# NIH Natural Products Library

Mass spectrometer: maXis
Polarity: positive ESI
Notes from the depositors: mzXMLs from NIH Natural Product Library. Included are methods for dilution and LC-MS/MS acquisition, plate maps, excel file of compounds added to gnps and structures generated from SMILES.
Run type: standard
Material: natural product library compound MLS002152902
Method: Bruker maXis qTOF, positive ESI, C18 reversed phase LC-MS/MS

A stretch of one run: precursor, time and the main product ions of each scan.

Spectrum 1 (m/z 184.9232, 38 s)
<pre>
169.943 ; intensité 215
150.953 ; intensité 516
133.985 ; intensité 634
131.951 ; intensité 473
123.005 ; intensité 569
120.941 ; intensité 440
112.942 ; intensité 999
97.966 ; intensité 569
</pre>

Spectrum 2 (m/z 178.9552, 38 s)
<pre>
162.982 ; intensité 199
152.960 ; intensité 291
149.967 ; intensité 291
117.003 ; intensité 390
103.001 ; intensité 225
101.003 ; intensité 999
</pre>

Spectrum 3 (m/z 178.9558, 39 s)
<pre>
140.962 ; intensité 250
107.141 ; intensité 83
101.004 ; intensité 999
100.953 ; intensité 239
100.937 ; intensité 385
</pre>

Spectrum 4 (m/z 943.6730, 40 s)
<pre>
935.636 ; intensité 631
822.063 ; intensité 263
814.764 ; intensité 132
702.771 ; intensité 737
698.435 ; intensité 552
535.768 ; intensité 999
525.758 ; intensité 684
444.884 ; intensité 132
433.694 ; intensité 815
429.432 ; intensité 368
304.931 ; intensité 789
</pre>

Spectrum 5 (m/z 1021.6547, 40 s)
<pre>
945.011 ; intensité 654
944.117 ; intensité 252
943.995 ; intensité 999
847.606 ; intensité 205
753.706 ; intensité 327
744.000 ; intensité 215
702.744 ; intensité 430
681.767 ; intensité 205
586.826 ; intensité 196
566.823 ; intensité 392
528.519 ; intensité 243
528.487 ; intensité 261
318.217 ; intensité 383
130.054 ; intensité 308
</pre>

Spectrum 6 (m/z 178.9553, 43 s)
<pre>
131.974 ; intensité 365
126.009 ; intensité 321
116.986 ; intensité 434
110.008 ; intensité 391
106.998 ; intensité 530
105.072 ; intensité 252
102.997 ; intensité 382
101.003 ; intensité 999
100.075 ; intensité 400
99.996 ; intensité 426
</pre>

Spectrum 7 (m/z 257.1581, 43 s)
<pre>
212.942 ; intensité 723
206.952 ; intensité 53
196.952 ; intensité 468
180.924 ; intensité 393
178.946 ; intensité 861
170.985 ; intensité 457
167.941 ; intensité 457
152.950 ; intensité 446
149.942 ; intensité 468
135.128 ; intensité 404
134.959 ; intensité 999
122.945 ; intensité 542
111.006 ; intensité 414
</pre>

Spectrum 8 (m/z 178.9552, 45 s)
<pre>
134.954 ; intensité 540
120.045 ; intensité 367
118.925 ; intensité 520
102.006 ; intensité 306
101.002 ; intensité 999
</pre>

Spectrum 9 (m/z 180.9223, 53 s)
<pre>
147.958 ; intensité 53
143.985 ; intensité 326
101.003 ; intensité 999
100.929 ; intensité 410
97.965 ; intensité 862
</pre>

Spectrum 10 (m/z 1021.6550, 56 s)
<pre>
985.971 ; intensité 275
945.039 ; intensité 467
943.989 ; intensité 999
929.981 ; intensité 211
730.005 ; intensité 385
699.691 ; intensité 247
683.784 ; intensité 229
630.844 ; intensité 321
598.980 ; intensité 238
552.845 ; intensité 284
537.501 ; intensité 312
424.258 ; intensité 266
413.266 ; intensité 293
246.105 ; intensité 293
</pre>

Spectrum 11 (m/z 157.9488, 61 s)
<pre>
144.983 ; intensité 258
125.969 ; intensité 806
116.876 ; intensité 274
116.003 ; intensité 999
108.994 ; intensité 870
97.992 ; intensité 564
</pre>

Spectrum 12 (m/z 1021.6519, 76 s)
<pre>
989.073 ; intensité 229
946.019 ; intensité 220
945.040 ; intensité 192
944.994 ; intensité 806
943.994 ; intensité 999
938.474 ; intensité 257
933.141 ; intensité 192
882.036 ; intensité 339
770.970 ; intensité 257
755.788 ; intensité 339
750.714 ; intensité 284
750.648 ; intensité 321
598.697 ; intensité 293
547.817 ; intensité 302
</pre>

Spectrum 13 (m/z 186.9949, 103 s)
<pre>
184.910 ; intensité 409
152.945 ; intensité 314
150.958 ; intensité 342
134.940 ; intensité 580
132.902 ; intensité 105
132.824 ; intensité 999
129.068 ; intensité 447
118.970 ; intensité 323
100.973 ; intensité 380
100.955 ; intensité 428
</pre>

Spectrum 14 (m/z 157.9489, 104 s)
<pre>
142.982 ; intensité 999
124.970 ; intensité 466
115.052 ; intensité 511
112.959 ; intensité 533
109.990 ; intensité 400
</pre>

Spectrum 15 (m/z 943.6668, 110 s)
<pre>
938.626 ; intensité 403
916.942 ; intensité 859
902.020 ; intensité 649
674.748 ; intensité 298
653.789 ; intensité 544
590.650 ; intensité 403
565.297 ; intensité 175
444.529 ; intensité 824
404.785 ; intensité 88
394.789 ; intensité 666
365.097 ; intensité 596
158.962 ; intensité 228
121.966 ; intensité 88
107.974 ; intensité 999
</pre>

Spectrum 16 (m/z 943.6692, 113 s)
<pre>
881.978 ; intensité 666
745.054 ; intensité 999
674.604 ; intensité 822
601.106 ; intensité 710
595.294 ; intensité 777
551.817 ; intensité 555
526.704 ; intensité 688
508.587 ; intensité 977
409.150 ; intensité 822
400.329 ; intensité 333
397.376 ; intensité 355
397.011 ; intensité 577
301.206 ; intensité 888
154.092 ; intensité 799
</pre>

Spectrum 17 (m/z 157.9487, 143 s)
<pre>
142.980 ; intensité 422
138.953 ; intensité 219
134.991 ; intensité 487
134.945 ; intensité 520
124.977 ; intensité 999
116.932 ; intensité 317
</pre>

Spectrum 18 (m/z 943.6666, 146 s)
<pre>
938.968 ; intensité 957
904.617 ; intensité 701
887.804 ; intensité 872
786.645 ; intensité 722
700.319 ; intensité 255
693.960 ; intensité 298
614.195 ; intensité 106
611.899 ; intensité 468
560.731 ; intensité 234
369.982 ; intensité 510
361.225 ; intensité 999
149.957 ; intensité 765
</pre>

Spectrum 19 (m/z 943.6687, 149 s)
<pre>
772.923 ; intensité 999
758.663 ; intensité 510
687.818 ; intensité 957
686.697 ; intensité 680
655.735 ; intensité 808
635.713 ; intensité 617
567.699 ; intensité 574
531.061 ; intensité 213
404.201 ; intensité 978
379.916 ; intensité 701
333.343 ; intensité 106
301.179 ; intensité 808
</pre>

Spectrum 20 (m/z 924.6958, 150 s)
<pre>
923.011 ; intensité 330
922.007 ; intensité 999
800.933 ; intensité 44
790.992 ; intensité 113
789.995 ; intensité 57
749.237 ; intensité 44
677.990 ; intensité 43
565.964 ; intensité 101
545.941 ; intensité 58
453.950 ; intensité 57
342.869 ; intensité 50
321.946 ; intensité 47
175.987 ; intensité 43
107.974 ; intensité 41
</pre>

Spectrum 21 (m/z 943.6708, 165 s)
<pre>
800.240 ; intensité 508
755.652 ; intensité 523
752.613 ; intensité 397
726.890 ; intensité 603
703.953 ; intensité 381
703.192 ; intensité 492
686.942 ; intensité 587
665.121 ; intensité 745
653.698 ; intensité 619
470.162 ; intensité 571
422.354 ; intensité 381
418.816 ; intensité 698
295.117 ; intensité 476
107.964 ; intensité 999
</pre>

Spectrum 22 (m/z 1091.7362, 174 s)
<pre>
889.221 ; intensité 473
742.995 ; intensité 337
732.546 ; intensité 284
730.914 ; intensité 242
726.740 ; intensité 284
700.682 ; intensité 179
676.823 ; intensité 231
548.488 ; intensité 431
172.102 ; intensité 515
172.062 ; intensité 379
171.102 ; intensité 999
152.903 ; intensité 305
150.855 ; intensité 579
132.989 ; intensité 273
</pre>

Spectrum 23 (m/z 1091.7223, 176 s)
<pre>
1047.916 ; intensité 266
900.599 ; intensité 289
819.673 ; intensité 229
799.721 ; intensité 355
749.667 ; intensité 303
739.279 ; intensité 237
727.733 ; intensité 222
700.735 ; intensité 237
651.644 ; intensité 222
173.102 ; intensité 244
172.101 ; intensité 229
172.056 ; intensité 355
171.100 ; intensité 999
171.065 ; intensité 407
</pre>

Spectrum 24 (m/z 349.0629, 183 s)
<pre>
270.859 ; intensité 692
262.732 ; intensité 96
258.065 ; intensité 538
238.922 ; intensité 480
234.841 ; intensité 769
218.175 ; intensité 538
208.912 ; intensité 999
204.104 ; intensité 269
118.912 ; intensité 634
</pre>

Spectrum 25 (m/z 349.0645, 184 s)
<pre>
194.013 ; intensité 918
171.741 ; intensité 999
</pre>

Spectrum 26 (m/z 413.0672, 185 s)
<pre>
353.190 ; intensité 495
342.243 ; intensité 398
326.136 ; intensité 534
270.077 ; intensité 359
269.085 ; intensité 679
244.861 ; intensité 291
228.083 ; intensité 359
227.072 ; intensité 999
199.083 ; intensité 291
173.123 ; intensité 291
164.922 ; intensité 534
156.941 ; intensité 407
141.070 ; intensité 330
122.071 ; intensité 281
</pre>

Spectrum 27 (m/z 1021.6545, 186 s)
<pre>
946.019 ; intensité 211
945.028 ; intensité 343
943.988 ; intensité 999
853.747 ; intensité 241
845.828 ; intensité 262
814.047 ; intensité 262
772.281 ; intensité 255
699.808 ; intensité 277
676.720 ; intensité 255
673.152 ; intensité 299
625.851 ; intensité 270
487.042 ; intensité 197
472.785 ; intensité 211
107.968 ; intensité 197
</pre>

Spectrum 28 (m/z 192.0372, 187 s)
<pre>
181.066 ; intensité 571
164.069 ; intensité 897
150.089 ; intensité 775
149.084 ; intensité 979
131.070 ; intensité 999
122.994 ; intensité 754
108.996 ; intensité 367
106.066 ; intensité 999
</pre>

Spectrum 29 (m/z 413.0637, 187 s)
<pre>
377.194 ; intensité 359
359.899 ; intensité 333
327.128 ; intensité 307
326.146 ; intensité 649
318.974 ; intensité 367
301.148 ; intensité 333
269.135 ; intensité 299
269.079 ; intensité 316
268.093 ; intensité 999
241.090 ; intensité 427
227.071 ; intensité 658
224.917 ; intensité 376
222.934 ; intensité 384
185.943 ; intensité 341
</pre>

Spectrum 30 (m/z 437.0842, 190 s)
<pre>
435.076 ; intensité 728
410.294 ; intensité 661
354.153 ; intensité 661
347.799 ; intensité 813
335.192 ; intensité 898
253.932 ; intensité 948
242.916 ; intensité 762
238.891 ; intensité 694
235.028 ; intensité 711
227.060 ; intensité 406
199.066 ; intensité 999
145.900 ; intensité 643
</pre>

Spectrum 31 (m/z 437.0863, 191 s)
<pre>
435.217 ; intensité 820
391.152 ; intensité 713
359.235 ; intensité 999
350.037 ; intensité 731
337.122 ; intensité 892
336.202 ; intensité 731
330.732 ; intensité 785
305.352 ; intensité 642
276.893 ; intensité 874
235.977 ; intensité 767
194.882 ; intensité 660
185.051 ; intensité 874
168.062 ; intensité 785
154.965 ; intensité 785
</pre>

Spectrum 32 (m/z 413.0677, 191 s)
<pre>
327.144 ; intensité 250
326.137 ; intensité 261
317.894 ; intensité 261
299.189 ; intensité 233
269.087 ; intensité 318
268.094 ; intensité 295
255.925 ; intensité 335
241.085 ; intensité 255
240.851 ; intensité 244
228.073 ; intensité 324
227.072 ; intensité 999
179.068 ; intensité 238
172.059 ; intensité 244
160.075 ; intensité 295
</pre>

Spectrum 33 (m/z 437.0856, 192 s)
<pre>
435.208 ; intensité 999
359.253 ; intensité 550
343.190 ; intensité 533
296.027 ; intensité 783
231.205 ; intensité 683
200.921 ; intensité 416
195.093 ; intensité 466
159.940 ; intensité 533
149.891 ; intensité 500
99.968 ; intensité 483
</pre>

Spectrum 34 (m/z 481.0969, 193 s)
<pre>
479.277 ; intensité 999
446.819 ; intensité 382
421.516 ; intensité 348
418.710 ; intensité 516
415.373 ; intensité 359
339.029 ; intensité 415
313.199 ; intensité 337
273.980 ; intensité 359
250.931 ; intensité 393
235.922 ; intensité 505
202.940 ; intensité 651
182.101 ; intensité 438
158.962 ; intensité 393
110.069 ; intensité 539
</pre>

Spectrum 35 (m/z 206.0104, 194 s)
<pre>
166.960 ; intensité 291
160.101 ; intensité 270
160.078 ; intensité 770
138.959 ; intensité 500
133.066 ; intensité 999
132.043 ; intensité 458
130.065 ; intensité 343
117.065 ; intensité 531
112.993 ; intensité 427
</pre>

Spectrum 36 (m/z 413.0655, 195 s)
<pre>
332.838 ; intensité 132
327.136 ; intensité 114
326.146 ; intensité 586
293.185 ; intensité 132
289.963 ; intensité 145
269.132 ; intensité 122
269.086 ; intensité 193
242.098 ; intensité 150
241.083 ; intensité 117
228.081 ; intensité 226
227.071 ; intensité 999
151.950 ; intensité 117
143.084 ; intensité 107
135.026 ; intensité 134
</pre>

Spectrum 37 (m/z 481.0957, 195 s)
<pre>
479.238 ; intensité 444
449.052 ; intensité 518
428.512 ; intensité 629
378.812 ; intensité 999
329.940 ; intensité 296
321.057 ; intensité 666
306.929 ; intensité 648
304.053 ; intensité 610
293.015 ; intensité 481
283.851 ; intensité 426
274.933 ; intensité 777
112.066 ; intensité 555
</pre>

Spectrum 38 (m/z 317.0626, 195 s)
<pre>
244.855 ; intensité 461
243.031 ; intensité 428
234.948 ; intensité 538
227.095 ; intensité 494
212.974 ; intensité 417
200.101 ; intensité 516
200.056 ; intensité 494
160.926 ; intensité 483
158.915 ; intensité 439
154.083 ; intensité 999
149.062 ; intensité 527
100.053 ; intensité 373
100.036 ; intensité 439
98.100 ; intensité 494
</pre>

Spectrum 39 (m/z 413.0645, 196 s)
<pre>
327.142 ; intensité 304
326.864 ; intensité 130
326.136 ; intensité 210
323.222 ; intensité 127
272.769 ; intensité 157
271.082 ; intensité 144
269.083 ; intensité 290
241.090 ; intensité 212
236.945 ; intensité 124
234.052 ; intensité 141
227.068 ; intensité 999
213.102 ; intensité 171
145.151 ; intensité 157
100.071 ; intensité 144
</pre>

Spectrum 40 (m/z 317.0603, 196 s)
<pre>
263.937 ; intensité 440
203.057 ; intensité 280
200.098 ; intensité 769
200.065 ; intensité 480
173.056 ; intensité 120
154.089 ; intensité 999
120.080 ; intensité 639
100.040 ; intensité 480
</pre>

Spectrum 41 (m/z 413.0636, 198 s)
<pre>
327.148 ; intensité 266
326.138 ; intensité 999
270.084 ; intensité 148
269.080 ; intensité 657
268.098 ; intensité 342
257.887 ; intensité 152
241.086 ; intensité 490
236.124 ; intensité 224
234.921 ; intensité 152
228.072 ; intensité 277
227.070 ; intensité 870
225.954 ; intensité 144
215.222 ; intensité 228
213.270 ; intensité 152
</pre>

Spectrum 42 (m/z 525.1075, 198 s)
<pre>
494.313 ; intensité 737
374.151 ; intensité 904
343.134 ; intensité 999
300.161 ; intensité 784
299.151 ; intensité 357
250.046 ; intensité 642
238.912 ; intensité 927
166.030 ; intensité 713
130.995 ; intensité 784
</pre>

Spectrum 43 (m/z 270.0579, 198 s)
<pre>
248.130 ; intensité 390
211.106 ; intensité 371
209.111 ; intensité 447
184.048 ; intensité 419
182.101 ; intensité 371
181.058 ; intensité 371
179.085 ; intensité 999
168.938 ; intensité 409
155.983 ; intensité 419
153.073 ; intensité 380
142.956 ; intensité 419
142.079 ; intensité 504
141.068 ; intensité 495
97.996 ; intensité 447
</pre>

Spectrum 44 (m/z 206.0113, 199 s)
<pre>
202.150 ; intensité 53
161.077 ; intensité 606
160.076 ; intensité 999
146.054 ; intensité 446
145.053 ; intensité 765
133.072 ; intensité 808
118.062 ; intensité 181
117.056 ; intensité 988
116.047 ; intensité 351
</pre>

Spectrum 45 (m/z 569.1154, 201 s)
<pre>
481.218 ; intensité 769
471.095 ; intensité 538
417.086 ; intensité 769
373.958 ; intensité 500
341.245 ; intensité 480
301.915 ; intensité 519
280.891 ; intensité 307
278.967 ; intensité 730
260.916 ; intensité 346
211.098 ; intensité 596
190.893 ; intensité 404
183.900 ; intensité 461
172.956 ; intensité 999
170.099 ; intensité 672
</pre>

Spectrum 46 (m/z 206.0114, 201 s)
<pre>
166.081 ; intensité 229
161.092 ; intensité 276
160.875 ; intensité 193
160.077 ; intensité 999
149.064 ; intensité 213
147.056 ; intensité 255
145.051 ; intensité 370
130.058 ; intensité 198
120.075 ; intensité 219
119.027 ; intensité 193
118.041 ; intensité 224
117.056 ; intensité 370
116.983 ; intensité 187
103.056 ; intensité 193
</pre>

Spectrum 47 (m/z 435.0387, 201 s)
<pre>
422.023 ; intensité 651
357.806 ; intensité 697
346.164 ; intensité 999
327.003 ; intensité 999
257.196 ; intensité 651
135.158 ; intensité 906
</pre>

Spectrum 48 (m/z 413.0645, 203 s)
<pre>
327.144 ; intensité 167
326.136 ; intensité 237
316.890 ; intensité 83
269.081 ; intensité 470
268.095 ; intensité 208
253.948 ; intensité 76
244.149 ; intensité 76
242.087 ; intensité 90
241.088 ; intensité 234
228.074 ; intensité 137
227.125 ; intensité 71
227.071 ; intensité 999
142.086 ; intensité 96
115.985 ; intensité 80
</pre>

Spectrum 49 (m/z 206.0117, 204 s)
<pre>
177.076 ; intensité 263
162.832 ; intensité 184
160.074 ; intensité 931
146.058 ; intensité 258
145.079 ; intensité 184
145.052 ; intensité 999
134.071 ; intensité 231
133.068 ; intensité 221
120.952 ; intensité 231
118.069 ; intensité 400
118.038 ; intensité 268
117.059 ; intensité 310
104.040 ; intensité 315
103.054 ; intensité 179
</pre>

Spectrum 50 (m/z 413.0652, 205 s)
<pre>
327.142 ; intensité 118
326.139 ; intensité 238
270.088 ; intensité 143
269.082 ; intensité 338
268.098 ; intensité 191
241.088 ; intensité 282
228.076 ; intensité 163
227.070 ; intensité 999
199.075 ; intensité 96
194.960 ; intensité 63
149.134 ; intensité 61
128.064 ; intensité 60
123.124 ; intensité 69
111.851 ; intensité 66
</pre>

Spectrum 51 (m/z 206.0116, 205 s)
<pre>
161.085 ; intensité 226
160.076 ; intensité 999
149.911 ; intensité 226
146.049 ; intensité 211
145.054 ; intensité 437
133.066 ; intensité 413
133.044 ; intensité 197
130.065 ; intensité 173
118.062 ; intensité 245
118.041 ; intensité 178
117.057 ; intensité 600
104.050 ; intensité 101
</pre>

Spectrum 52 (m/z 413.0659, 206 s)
<pre>
340.882 ; intensité 62
327.146 ; intensité 92
326.136 ; intensité 652
275.038 ; intensité 64
270.083 ; intensité 72
269.080 ; intensité 430
268.096 ; intensité 206
242.091 ; intensité 100
241.086 ; intensité 155
229.079 ; intensité 101
228.076 ; intensité 218
227.070 ; intensité 999
199.074 ; intensité 151
137.986 ; intensité 58
</pre>

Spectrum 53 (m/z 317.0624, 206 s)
<pre>
315.213 ; intensité 146
242.919 ; intensité 143
237.058 ; intensité 130
200.760 ; intensité 136
200.090 ; intensité 346
172.090 ; intensité 140
160.078 ; intensité 127
155.094 ; intensité 200
154.085 ; intensité 999
153.147 ; intensité 197
113.046 ; intensité 127
102.052 ; intensité 181
101.057 ; intensité 159
100.041 ; intensité 266
</pre>

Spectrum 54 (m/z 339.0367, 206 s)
<pre>
277.914 ; intensité 575
270.034 ; intensité 323
251.070 ; intensité 373
241.070 ; intensité 474
240.085 ; intensité 999
239.959 ; intensité 212
239.094 ; intensité 272
217.899 ; intensité 333
204.042 ; intensité 464
196.087 ; intensité 545
191.124 ; intensité 394
176.100 ; intensité 373
141.013 ; intensité 121
</pre>

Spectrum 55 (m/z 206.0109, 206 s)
<pre>
161.076 ; intensité 271
160.075 ; intensité 832
155.990 ; intensité 231
146.056 ; intensité 196
145.054 ; intensité 999
133.115 ; intensité 110
133.065 ; intensité 335
132.079 ; intensité 219
132.045 ; intensité 294
130.071 ; intensité 260
120.089 ; intensité 243
117.054 ; intensité 704
110.125 ; intensité 277
</pre>

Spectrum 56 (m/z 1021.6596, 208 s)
<pre>
943.991 ; intensité 999
842.034 ; intensité 375
793.536 ; intensité 357
750.719 ; intensité 384
740.713 ; intensité 348
724.815 ; intensité 277
538.314 ; intensité 312
462.747 ; intensité 366
431.922 ; intensité 312
406.376 ; intensité 544
399.242 ; intensité 446
393.284 ; intensité 285
128.957 ; intensité 446
107.964 ; intensité 401
</pre>

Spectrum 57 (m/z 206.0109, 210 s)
<pre>
173.048 ; intensité 165
161.079 ; intensité 323
160.075 ; intensité 999
147.069 ; intensité 179
145.052 ; intensité 721
143.015 ; intensité 203
133.088 ; intensité 151
130.063 ; intensité 165
120.080 ; intensité 161
117.058 ; intensité 583
116.049 ; intensité 172
104.049 ; intensité 275
103.056 ; intensité 165
97.035 ; intensité 175
</pre>

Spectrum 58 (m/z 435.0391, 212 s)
<pre>
418.193 ; intensité 375
391.925 ; intensité 333
335.170 ; intensité 978
317.199 ; intensité 999
314.204 ; intensité 562
252.811 ; intensité 625
251.947 ; intensité 604
231.063 ; intensité 541
211.006 ; intensité 978
190.874 ; intensité 750
160.073 ; intensité 395
</pre>

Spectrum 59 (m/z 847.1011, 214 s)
<pre>
808.977 ; intensité 403
807.980 ; intensité 615
685.992 ; intensité 384
651.099 ; intensité 317
595.827 ; intensité 375
575.975 ; intensité 394
566.750 ; intensité 346
493.051 ; intensité 423
437.211 ; intensité 355
436.178 ; intensité 932
435.192 ; intensité 999
421.986 ; intensité 336
301.154 ; intensité 307
283.918 ; intensité 317
</pre>

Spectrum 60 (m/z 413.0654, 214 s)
<pre>
327.140 ; intensité 130
326.137 ; intensité 494
270.079 ; intensité 116
269.082 ; intensité 407
268.097 ; intensité 147
242.086 ; intensité 41
241.085 ; intensité 195
228.071 ; intensité 192
227.070 ; intensité 999
199.071 ; intensité 70
128.107 ; intensité 40
</pre>

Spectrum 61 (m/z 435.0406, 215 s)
<pre>
411.746 ; intensité 91
359.094 ; intensité 817
330.127 ; intensité 599
306.138 ; intensité 726
295.209 ; intensité 690
294.860 ; intensité 472
273.080 ; intensité 472
262.131 ; intensité 672
251.941 ; intensité 708
249.945 ; intensité 672
213.022 ; intensité 599
199.060 ; intensité 763
186.921 ; intensité 636
100.075 ; intensité 999
</pre>

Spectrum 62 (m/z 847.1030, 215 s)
<pre>
808.010 ; intensité 175
701.029 ; intensité 161
699.159 ; intensité 237
508.963 ; intensité 175
500.855 ; intensité 180
436.183 ; intensité 450
435.191 ; intensité 999
410.975 ; intensité 185
397.859 ; intensité 260
305.835 ; intensité 180
250.039 ; intensité 180
227.092 ; intensité 213
175.989 ; intensité 260
155.096 ; intensité 185
</pre>

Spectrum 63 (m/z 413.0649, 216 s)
<pre>
328.150 ; intensité 60
327.139 ; intensité 189
326.137 ; intensité 674
270.084 ; intensité 125
269.082 ; intensité 482
268.097 ; intensité 248
243.093 ; intensité 55
242.092 ; intensité 120
241.086 ; intensité 185
228.075 ; intensité 282
227.070 ; intensité 999
173.852 ; intensité 40
165.068 ; intensité 42
104.093 ; intensité 43
</pre>

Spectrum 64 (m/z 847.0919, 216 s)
<pre>
828.329 ; intensité 175
721.818 ; intensité 188
681.861 ; intensité 166
675.957 ; intensité 201
580.086 ; intensité 162
537.917 ; intensité 175
446.735 ; intensité 286
435.254 ; intensité 171
435.184 ; intensité 999
292.055 ; intensité 179
291.073 ; intensité 184
231.096 ; intensité 243
224.175 ; intensité 205
202.085 ; intensité 196
</pre>

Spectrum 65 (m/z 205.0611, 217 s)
<pre>
172.005 ; intensité 179
160.076 ; intensité 999
146.052 ; intensité 175
145.051 ; intensité 654
133.066 ; intensité 380
130.062 ; intensité 231
128.053 ; intensité 201
118.056 ; intensité 340
117.057 ; intensité 716
116.887 ; intensité 166
116.051 ; intensité 249
112.015 ; intensité 240
103.060 ; intensité 175
101.986 ; intensité 166
</pre>

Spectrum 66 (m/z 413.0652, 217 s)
<pre>
328.150 ; intensité 48
327.143 ; intensité 159
326.139 ; intensité 687
270.081 ; intensité 58
269.082 ; intensité 502
268.097 ; intensité 126
241.085 ; intensité 170
229.074 ; intensité 73
228.074 ; intensité 150
227.071 ; intensité 999
128.109 ; intensité 67
100.075 ; intensité 60
</pre>

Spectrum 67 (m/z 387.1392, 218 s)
<pre>
387.143 ; intensité 272
385.313 ; intensité 339
316.119 ; intensité 405
298.058 ; intensité 314
284.150 ; intensité 371
270.872 ; intensité 297
262.046 ; intensité 413
208.036 ; intensité 289
206.140 ; intensité 281
206.074 ; intensité 305
205.131 ; intensité 999
205.101 ; intensité 363
132.985 ; intensité 297
119.079 ; intensité 388
</pre>

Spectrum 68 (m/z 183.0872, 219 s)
<pre>
160.073 ; intensité 419
159.026 ; intensité 48
147.073 ; intensité 333
139.087 ; intensité 999
125.960 ; intensité 333
120.954 ; intensité 371
105.943 ; intensité 409
97.958 ; intensité 609
</pre>

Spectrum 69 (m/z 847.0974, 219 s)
<pre>
832.923 ; intensité 110
808.130 ; intensité 110
808.011 ; intensité 187
676.088 ; intensité 168
662.828 ; intensité 190
570.952 ; intensité 126
565.047 ; intensité 116
500.861 ; intensité 132
438.203 ; intensité 126
437.194 ; intensité 203
436.192 ; intensité 280
435.188 ; intensité 999
348.044 ; intensité 126
107.966 ; intensité 158
</pre>

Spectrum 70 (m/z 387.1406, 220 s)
<pre>
311.876 ; intensité 192
298.071 ; intensité 217
250.052 ; intensité 168
235.989 ; intensité 161
220.920 ; intensité 217
205.128 ; intensité 999
178.129 ; intensité 292
172.085 ; intensité 217
156.025 ; intensité 99
155.953 ; intensité 348
128.127 ; intensité 230
</pre>

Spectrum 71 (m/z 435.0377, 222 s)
<pre>
395.200 ; intensité 167
373.097 ; intensité 283
291.061 ; intensité 248
251.124 ; intensité 173
251.086 ; intensité 191
250.037 ; intensité 352
249.043 ; intensité 179
230.074 ; intensité 421
229.057 ; intensité 243
228.061 ; intensité 999
211.156 ; intensité 231
199.901 ; intensité 191
160.069 ; intensité 254
143.850 ; intensité 64
</pre>

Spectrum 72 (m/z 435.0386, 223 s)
<pre>
394.256 ; intensité 607
358.081 ; intensité 518
323.228 ; intensité 367
291.062 ; intensité 607
250.950 ; intensité 481
245.310 ; intensité 455
245.058 ; intensité 405
235.046 ; intensité 354
228.065 ; intensité 999
227.056 ; intensité 354
207.107 ; intensité 417
177.991 ; intensité 443
176.976 ; intensité 733
174.033 ; intensité 683
</pre>

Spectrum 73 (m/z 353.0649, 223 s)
<pre>
345.099 ; intensité 500
270.096 ; intensité 218
268.203 ; intensité 666
260.858 ; intensité 192
253.064 ; intensité 576
248.024 ; intensité 397
244.933 ; intensité 641
238.125 ; intensité 679
205.004 ; intensité 551
192.119 ; intensité 474
191.120 ; intensité 910
148.076 ; intensité 781
121.064 ; intensité 999
120.084 ; intensité 641
</pre>

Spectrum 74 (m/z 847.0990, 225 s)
<pre>
808.022 ; intensité 127
561.957 ; intensité 142
533.725 ; intensité 160
501.707 ; intensité 127
464.003 ; intensité 145
437.186 ; intensité 136
436.189 ; intensité 581
435.191 ; intensité 999
410.382 ; intensité 164
301.828 ; intensité 130
292.060 ; intensité 130
252.747 ; intensité 151
162.863 ; intensité 124
155.975 ; intensité 130
</pre>

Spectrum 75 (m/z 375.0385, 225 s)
<pre>
363.244 ; intensité 94
359.019 ; intensité 94
339.006 ; intensité 509
303.064 ; intensité 697
278.860 ; intensité 999
212.233 ; intensité 94
205.126 ; intensité 754
203.096 ; intensité 547
191.050 ; intensité 754
186.087 ; intensité 679
167.006 ; intensité 622
115.090 ; intensité 603
103.042 ; intensité 754
</pre>

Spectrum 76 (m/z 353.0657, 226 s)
<pre>
263.167 ; intensité 79
215.940 ; intensité 75
193.058 ; intensité 71
192.121 ; intensité 155
191.117 ; intensité 979
188.137 ; intensité 81
161.087 ; intensité 75
149.079 ; intensité 121
148.075 ; intensité 999
129.071 ; intensité 74
123.071 ; intensité 75
122.070 ; intensité 97
121.065 ; intensité 838
107.048 ; intensité 75
</pre>

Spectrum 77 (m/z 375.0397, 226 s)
<pre>
369.870 ; intensité 258
358.181 ; intensité 81
350.163 ; intensité 81
248.077 ; intensité 209
242.054 ; intensité 999
224.008 ; intensité 741
220.965 ; intensité 435
217.972 ; intensité 612
192.989 ; intensité 677
119.035 ; intensité 918
</pre>

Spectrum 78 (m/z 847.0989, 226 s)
<pre>
506.721 ; intensité 82
489.901 ; intensité 74
444.189 ; intensité 74
442.894 ; intensité 80
437.199 ; intensité 80
436.188 ; intensité 225
435.190 ; intensité 999
435.067 ; intensité 80
433.922 ; intensité 72
375.163 ; intensité 78
373.877 ; intensité 82
357.422 ; intensité 132
291.060 ; intensité 201
214.128 ; intensité 82
</pre>

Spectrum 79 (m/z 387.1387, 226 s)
<pre>
315.839 ; intensité 350
303.917 ; intensité 536
218.881 ; intensité 330
206.131 ; intensité 443
205.131 ; intensité 999
203.985 ; intensité 433
189.962 ; intensité 505
180.058 ; intensité 494
178.120 ; intensité 463
176.066 ; intensité 391
157.098 ; intensité 330
133.964 ; intensité 371
126.844 ; intensité 453
95.086 ; intensité 546
</pre>

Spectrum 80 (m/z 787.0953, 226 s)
<pre>
528.779 ; intensité 189
437.191 ; intensité 211
436.198 ; intensité 724
435.283 ; intensité 198
435.190 ; intensité 580
424.947 ; intensité 175
377.171 ; intensité 194
376.174 ; intensité 315
375.225 ; intensité 162
375.164 ; intensité 999
365.702 ; intensité 216
356.189 ; intensité 162
308.937 ; intensité 211
291.052 ; intensité 252
</pre>

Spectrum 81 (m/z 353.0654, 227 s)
<pre>
236.011 ; intensité 47
193.130 ; intensité 40
192.119 ; intensité 112
191.118 ; intensité 999
162.089 ; intensité 65
160.093 ; intensité 42
149.078 ; intensité 153
148.075 ; intensité 768
147.861 ; intensité 52
135.082 ; intensité 57
122.066 ; intensité 91
121.066 ; intensité 586
120.075 ; intensité 42
104.921 ; intensité 42
</pre>

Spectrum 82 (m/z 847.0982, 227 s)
<pre>
808.000 ; intensité 126
645.718 ; intensité 81
634.364 ; intensité 94
438.203 ; intensité 103
436.187 ; intensité 407
435.185 ; intensité 999
385.723 ; intensité 86
377.256 ; intensité 92
375.185 ; intensité 75
367.047 ; intensité 92
291.072 ; intensité 131
277.171 ; intensité 77
167.117 ; intensité 75
159.063 ; intensité 81
</pre>

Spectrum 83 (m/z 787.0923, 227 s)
<pre>
769.844 ; intensité 80
508.865 ; intensité 100
451.822 ; intensité 77
444.177 ; intensité 92
436.191 ; intensité 135
435.187 ; intensité 999
376.908 ; intensité 100
376.170 ; intensité 257
375.170 ; intensité 559
291.062 ; intensité 84
290.913 ; intensité 92
247.989 ; intensité 96
213.977 ; intensité 90
107.972 ; intensité 175
</pre>

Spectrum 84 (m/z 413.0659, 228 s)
<pre>
327.140 ; intensité 121
326.139 ; intensité 310
270.085 ; intensité 72
269.081 ; intensité 349
268.096 ; intensité 122
242.088 ; intensité 45
241.086 ; intensité 196
228.074 ; intensité 144
227.071 ; intensité 999
199.075 ; intensité 43
</pre>

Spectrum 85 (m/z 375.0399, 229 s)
<pre>
373.462 ; intensité 190
372.098 ; intensité 476
360.836 ; intensité 222
359.431 ; intensité 206
295.989 ; intensité 618
294.215 ; intensité 460
282.997 ; intensité 476
273.920 ; intensité 206
244.921 ; intensité 999
230.899 ; intensité 539
215.143 ; intensité 270
213.980 ; intensité 571
206.901 ; intensité 492
97.988 ; intensité 983
</pre>

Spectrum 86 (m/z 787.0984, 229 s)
<pre>
785.371 ; intensité 75
618.029 ; intensité 73
437.202 ; intensité 150
436.195 ; intensité 485
435.189 ; intensité 642
380.841 ; intensité 72
376.174 ; intensité 161
375.167 ; intensité 999
341.871 ; intensité 66
334.787 ; intensité 83
330.877 ; intensité 72
205.138 ; intensité 77
153.936 ; intensité 64
101.003 ; intensité 66
</pre>

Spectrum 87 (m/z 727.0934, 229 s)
<pre>
672.781 ; intensité 154
562.736 ; intensité 129
533.481 ; intensité 117
431.033 ; intensité 113
396.801 ; intensité 120
377.194 ; intensité 120
376.174 ; intensité 208
375.165 ; intensité 999
362.664 ; intensité 135
348.988 ; intensité 154
281.249 ; intensité 180
194.851 ; intensité 154
178.845 ; intensité 123
171.095 ; intensité 139
</pre>

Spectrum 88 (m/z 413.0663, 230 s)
<pre>
327.140 ; intensité 92
326.139 ; intensité 520
270.083 ; intensité 45
269.081 ; intensité 338
268.096 ; intensité 157
241.086 ; intensité 186
228.074 ; intensité 124
227.071 ; intensité 999
199.074 ; intensité 52
</pre>

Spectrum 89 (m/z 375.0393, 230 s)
<pre>
340.382 ; intensité 999
330.352 ; intensité 608
303.109 ; intensité 608
275.088 ; intensité 765
230.101 ; intensité 780
230.038 ; intensité 796
228.020 ; intensité 967
206.131 ; intensité 874
174.927 ; intensité 702
149.972 ; intensité 640
147.934 ; intensité 874
145.098 ; intensité 843
144.086 ; intensité 593
121.061 ; intensité 640
</pre>

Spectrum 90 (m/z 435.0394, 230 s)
<pre>
394.390 ; intensité 447
393.159 ; intensité 626
375.168 ; intensité 418
343.879 ; intensité 999
343.204 ; intensité 552
298.900 ; intensité 716
291.059 ; intensité 507
290.767 ; intensité 402
273.933 ; intensité 507
273.061 ; intensité 597
215.943 ; intensité 507
189.014 ; intensité 671
159.905 ; intensité 537
123.889 ; intensité 701
</pre>

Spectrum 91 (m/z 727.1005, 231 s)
<pre>
714.915 ; intensité 131
413.218 ; intensité 96
408.120 ; intensité 123
379.816 ; intensité 91
376.166 ; intensité 441
375.249 ; intensité 86
375.168 ; intensité 999
372.962 ; intensité 99
333.939 ; intensité 123
329.094 ; intensité 94
326.712 ; intensité 91
242.730 ; intensité 111
170.832 ; intensité 96
133.976 ; intensité 101
</pre>
